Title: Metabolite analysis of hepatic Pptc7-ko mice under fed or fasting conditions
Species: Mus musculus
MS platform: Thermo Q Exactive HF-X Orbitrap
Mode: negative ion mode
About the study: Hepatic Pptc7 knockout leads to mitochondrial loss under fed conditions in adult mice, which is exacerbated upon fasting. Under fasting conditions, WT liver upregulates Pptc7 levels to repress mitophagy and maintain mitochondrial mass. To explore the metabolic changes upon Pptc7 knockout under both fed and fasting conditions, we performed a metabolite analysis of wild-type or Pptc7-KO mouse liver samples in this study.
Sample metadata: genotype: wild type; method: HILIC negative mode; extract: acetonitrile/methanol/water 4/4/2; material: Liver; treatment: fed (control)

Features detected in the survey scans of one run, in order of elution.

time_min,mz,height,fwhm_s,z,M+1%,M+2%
10.69,179.045,1.3e6,6,-,-,-
10.69,306.981,9.9e5,5,-,-,-
10.69,112.039,8.7e5,6,-,-,-
10.69,171.076,8.5e5,4,-,-,-
10.70,101.071,3.2e6,5,-,-,-
10.70,260.088,2.8e6,5,-,-,-
10.70,307.721,1.2e6,3,-,-,-
10.70,271.797,1.2e6,5,-,-,-
10.70,307.671,1.2e6,5,-,-,-
10.70,184.108,1.2e6,5,-,-,-
10.70,305.331,8.5e5,4,-,-,-
10.70,84.044,8.3e5,5,-,-,-
10.70,306.829,6.7e5,3,-,-,-
10.70,155.125,6.3e5,6,-,-,-
10.71,143.045,5.4e6,5,-,-,-
10.71,766.108,4.7e6,3,1,24,-
10.71,146.058,4.3e6,5,-,-,-
10.71,307.396,3.9e6,3,-,-,-
10.71,304.765,3.8e6,3,-,-,-
10.71,177.033,2.9e6,6,-,-,-
10.71,306.729,2.7e6,5,-,-,-
10.71,291.132,1.9e6,3,-,-,-
10.71,262.086,1.4e6,5,-,-,-
10.71,410.050,1.3e6,7,-,-,-
10.71,241.049,1.2e6,4,-,-,-
10.71,99.055,1.0e6,5,-,-,-
10.71,303.356,1.0e6,3,-,-,-
10.71,303.618,9.3e5,4,-,-,-
10.71,308.834,8.7e5,5,-,-,-
10.71,199.072,8.7e5,5,-,-,-
10.71,361.995,8.3e5,4,-,-,-
10.71,307.175,7.0e5,3,-,-,-
10.71,261.072,6.6e5,3,-,-,-
10.71,651.109,6.6e5,5,-,-,-
10.71,166.098,6.0e5,5,-,-,-
10.71,76.645,6.0e5,4,-,-,-
10.72,635.142,4.4e6,5,1,28,15
10.72,71.013,3.0e6,5,-,-,-
10.72,156.029,1.8e6,4,-,-,-
10.72,313.113,1.3e6,4,-,-,-
